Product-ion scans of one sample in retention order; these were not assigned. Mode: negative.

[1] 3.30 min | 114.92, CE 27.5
114.96 (100); 70.92 (5); 97.00 (1)

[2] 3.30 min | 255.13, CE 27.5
211.13 (100); 237.06 (31); 255.45 (21); 212.21 (17); 180.13 (10); 209.54 (10); 131.03 (9); 181.06 (9); 227.12 (8); 239.05 (6)

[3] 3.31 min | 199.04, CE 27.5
180.90 (100); 126.98 (68); 199.11 (55); 155.06 (29); 182.98 (23); 126.01 (20); 124.96 (18); 154.26 (12); 167.00 (11); 165.92 (9)

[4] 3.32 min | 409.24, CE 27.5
329.22 (100); 330.19 (16); 282.11 (14); 391.10 (6); 281.15 (6); 365.22 (5); 392.02 (4); 179.95 (3); 264.98 (3); 124.92 (3)

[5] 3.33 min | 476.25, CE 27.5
281.08 (100); 282.11 (9); 194.06 (4)

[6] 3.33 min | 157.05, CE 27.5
157.03 (100); 112.92 (8); 138.94 (6); 111.16 (1); 135.42 (1); 127.00 (1); 140.16 (1); 94.99 (1)

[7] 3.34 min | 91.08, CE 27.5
90.95 (100); 89.10 (5); 71.02 (4); 58.96 (4); 74.88 (1)

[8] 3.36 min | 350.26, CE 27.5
263.05 (100); 245.02 (23); 211.08 (15); 332.16 (3); 264.03 (3)

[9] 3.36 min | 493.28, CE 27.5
475.28 (100); 447.27 (48); 429.27 (29); 476.40 (27); 448.23 (25); 473.97 (15); 430.37 (10); 411.20 (9); 361.39 (7); 412.45 (5)

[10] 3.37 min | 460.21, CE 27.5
281.09 (100); 282.09 (12); 137.06 (3)

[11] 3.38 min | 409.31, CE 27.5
329.21 (100); 330.23 (24); 392.10 (3); 365.26 (2)

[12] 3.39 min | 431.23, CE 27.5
349.20 (100); 351.08 (82); 319.11 (77); 305.09 (35); 273.17 (24); 350.10 (18); 275.15 (17); 320.20 (13); 352.20 (13); 241.25 (11)

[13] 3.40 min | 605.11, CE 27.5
414.17 (100); 412.11 (18); 588.15 (4); 397.12 (2)

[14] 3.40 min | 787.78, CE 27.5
778.68 (100); 779.65 (15); 769.72 (13); 666.74 (5); 728.34 (3); 770.54 (3); 729.30 (3)

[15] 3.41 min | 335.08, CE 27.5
96.93 (100); 205.19 (16); 291.12 (15); 317.21 (8); 294.87 (6); 206.22 (4); 307.12 (4); 290.19 (4); 293.14 (3); 315.75 (3)

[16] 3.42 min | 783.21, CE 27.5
774.10 (100); 765.29 (21); 775.10 (11); 719.39 (5); 648.31 (3); 720.41 (2)

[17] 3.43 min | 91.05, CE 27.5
90.93 (100); 70.90 (9); 59.02 (5); 89.01 (4)

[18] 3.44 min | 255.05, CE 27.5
237.09 (100); 193.14 (73); 211.10 (12); 194.24 (10); 238.11 (10); 255.27 (4); 210.05 (4); 84.96 (3); 240.18 (3); 153.88 (3)

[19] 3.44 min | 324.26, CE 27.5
205.12 (100); 306.21 (92); 262.15 (45); 280.17 (41); 249.19 (36); 307.25 (22); 206.14 (13); 250.28 (10); 263.18 (9); 305.07 (8)

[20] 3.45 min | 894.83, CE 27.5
880.08 (100); 871.22 (100); 865.09 (96); 856.08 (27); 850.19 (23); 876.73 (7); 862.16 (6); 877.39 (5); 834.70 (5); 833.76 (4)

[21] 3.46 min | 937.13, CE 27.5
905.93 (100); 906.54 (27); 913.76 (9); 919.03 (4); 914.40 (4); 913.14 (4); 904.83 (2); 891.36 (2)

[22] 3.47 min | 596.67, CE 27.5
576.54 (100); 586.54 (56); 581.04 (23); 580.32 (17); 566.90 (10); 577.49 (10); 570.43 (9); 574.39 (5); 566.09 (5); 578.36 (3)

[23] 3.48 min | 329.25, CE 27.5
271.19 (100); 311.19 (37); 272.22 (17); 312.20 (10); 254.10 (4); 253.10 (4); 285.36 (3); 267.19 (2)

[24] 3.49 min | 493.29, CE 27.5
475.37 (100); 447.41 (40); 476.42 (29); 429.33 (28); 474.34 (18); 448.37 (10); 430.36 (7); 446.61 (7); 221.10 (5); 457.34 (4)

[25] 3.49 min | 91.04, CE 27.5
90.97 (100); 70.91 (9); 58.96 (5); 88.96 (5)

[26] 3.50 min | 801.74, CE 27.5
792.64 (100); 793.53 (13); 783.45 (7); 784.14 (7); 756.40 (4); 757.45 (4)

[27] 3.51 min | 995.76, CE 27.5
977.70 (100); 978.49 (52); 979.11 (16); 964.51 (15); 976.53 (12); 973.65 (10); 969.65 (10); 942.47 (8); 732.38 (7); 968.60 (7)

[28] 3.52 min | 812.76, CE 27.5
803.47 (100); 804.17 (99); 739.66 (7); 756.35 (7); 795.25 (5); 778.44 (4); 757.46 (4); 794.44 (3); 775.34 (3); 676.05 (3)

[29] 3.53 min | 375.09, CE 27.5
243.14 (100); 331.09 (8); 332.03 (3); 161.97 (2)

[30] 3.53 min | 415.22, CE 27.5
355.17 (100); 397.27 (29); 338.19 (29); 356.12 (28); 299.31 (28); 287.10 (15); 396.16 (12); 370.32 (11); 398.18 (10); 354.53 (10)

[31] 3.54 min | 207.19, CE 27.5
96.95 (100); 79.01 (58); 163.04 (24); 166.96 (17); 100.85 (12); 164.04 (10); 137.07 (8); 207.02 (8); 191.17 (4); 193.15 (4)

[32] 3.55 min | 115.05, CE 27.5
114.93 (100); 70.99 (5); 97.08 (2); 87.11 (1)

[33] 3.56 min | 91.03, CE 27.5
90.97 (100); 70.97 (5); 59.06 (4); 88.92 (3)

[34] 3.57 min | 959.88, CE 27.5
942.14 (100); 929.21 (41); 928.41 (39); 919.84 (23); 935.95 (19); 943.01 (17); 904.96 (14); 920.66 (13); 927.06 (13); 935.30 (11)

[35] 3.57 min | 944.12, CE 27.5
912.31 (100); 922.28 (79); 913.38 (43); 923.12 (41); 848.97 (36); 871.12 (29); 800.63 (25); 890.30 (21); 849.74 (17); 914.31 (16)

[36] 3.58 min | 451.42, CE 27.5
225.10 (100); 433.38 (52); 434.43 (17); 367.30 (13); 226.22 (12); 333.34 (3); 368.30 (3); 351.30 (3); 309.17 (2)

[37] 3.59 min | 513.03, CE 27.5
451.36 (100); 495.30 (16); 468.70 (8); 494.29 (7); 333.04 (5); 470.11 (5); 496.39 (4); 499.27 (3); 452.45 (3); 391.24 (3)

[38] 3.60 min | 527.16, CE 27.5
451.43 (100); 483.70 (14); 495.55 (11); 508.50 (8); 509.45 (8); 484.47 (7); 438.31 (6); 482.43 (6); 338.34 (6); 510.41 (5)

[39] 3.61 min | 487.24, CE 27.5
451.34 (100); 412.32 (96); 452.50 (37); 443.23 (34); 469.42 (27); 468.72 (19); 411.27 (19); 413.25 (18); 424.27 (17); 426.33 (17)

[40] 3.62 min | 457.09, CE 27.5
377.09 (100); 345.19 (82); 375.11 (41); 378.21 (22); 346.14 (17); 313.03 (16); 343.29 (11); 314.23 (3); 311.16 (3)

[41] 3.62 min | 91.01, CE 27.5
90.93 (100); 70.91 (8); 59.04 (4); 88.94 (3)

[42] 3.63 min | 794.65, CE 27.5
785.63 (100); 786.44 (14); 776.67 (13); 742.39 (7); 743.51 (5); 777.57 (4); 717.10 (3)

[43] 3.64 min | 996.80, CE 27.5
915.71 (100); 936.69 (85); 973.56 (68); 927.72 (63); 951.86 (62); 965.20 (41); 964.28 (37); 978.13 (35); 979.33 (32); 906.88 (27)

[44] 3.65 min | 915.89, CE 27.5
906.46 (100); 907.06 (90); 907.83 (35); 897.79 (15); 898.64 (7); 802.65 (4); 375.25 (3); 822.86 (2)

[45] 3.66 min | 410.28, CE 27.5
392.27 (100); 263.12 (61); 331.27 (60); 281.17 (55); 127.99 (22); 393.27 (21); 219.21 (14); 264.23 (10); 282.16 (8); 348.31 (8)

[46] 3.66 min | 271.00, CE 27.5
226.98 (100)

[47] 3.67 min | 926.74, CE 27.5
917.71 (100); 918.72 (16); 908.75 (9); 853.79 (9); 813.59 (5); 797.97 (4); 834.31 (4); 833.67 (3); 907.31 (3); 811.35 (2)

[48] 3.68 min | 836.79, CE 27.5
641.61 (100); 613.10 (47); 827.37 (29); 642.58 (16); 606.02 (13); 640.65 (12); 699.16 (11); 828.11 (11); 736.30 (10); 632.62 (9)

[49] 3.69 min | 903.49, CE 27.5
885.46 (100); 619.32 (46); 884.57 (40); 754.35 (34); 886.35 (33); 789.44 (32); 562.30 (30); 858.42 (26); 505.36 (25); 732.56 (25)

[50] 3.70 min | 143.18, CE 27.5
143.02 (100); 124.98 (2); 99.02 (1); 124.17 (1)

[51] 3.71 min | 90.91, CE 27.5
91.05 (100); 70.91 (7); 58.99 (5); 88.91 (3)

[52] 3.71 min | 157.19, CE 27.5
157.06 (100); 113.00 (7); 138.96 (7); 128.87 (1); 111.16 (1); 99.13 (1); 96.89 (1); 95.08 (1); 124.04 (1); 127.10 (1)

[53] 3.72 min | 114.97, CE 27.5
115.05 (100); 70.86 (6); 97.03 (2); 86.94 (1)

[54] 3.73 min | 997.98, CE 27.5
774.23 (100); 745.68 (35); 775.11 (22); 773.34 (17); 897.65 (13); 765.20 (13); 719.48 (13); 988.69 (11); 746.71 (9); 738.70 (8)

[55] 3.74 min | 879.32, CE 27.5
655.58 (100); 869.95 (23); 656.58 (21); 627.09 (18); 870.64 (15); 704.10 (14); 482.27 (11); 713.29 (8); 768.53 (8); 705.10 (6)

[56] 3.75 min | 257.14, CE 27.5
239.10 (100); 195.12 (49); 240.20 (12); 196.15 (7)

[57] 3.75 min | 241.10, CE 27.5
197.93 (100); 199.10 (14); 241.17 (3)

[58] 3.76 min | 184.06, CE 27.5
138.97 (100); 165.11 (79); 88.95 (57); 124.97 (23); 164.08 (19); 167.02 (17); 109.19 (17); 140.11 (13); 153.08 (10); 155.07 (9)

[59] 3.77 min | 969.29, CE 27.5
774.23 (100); 745.66 (90); 710.09 (27); 869.21 (20); 774.97 (17); 773.01 (17); 746.51 (14); 951.68 (12); 822.46 (12); 738.57 (12)

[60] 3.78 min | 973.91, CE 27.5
778.39 (100); 750.60 (74); 779.15 (71); 749.88 (64); 714.68 (38); 836.09 (24); 873.89 (22); 742.89 (16); 955.90 (16); 964.66 (16)

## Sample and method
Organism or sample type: Rattus norvegicus
Acquired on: Thermo Q Exactive Orbitrap
This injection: method: negative mode, reversed phase C18-PFP; material: brain tissue; chromatography: Reversed phase; ACE Excel 2 C18-PFP (100 x 2.1mm, 2um)
Dataset: Cocaine administration and withdrawal
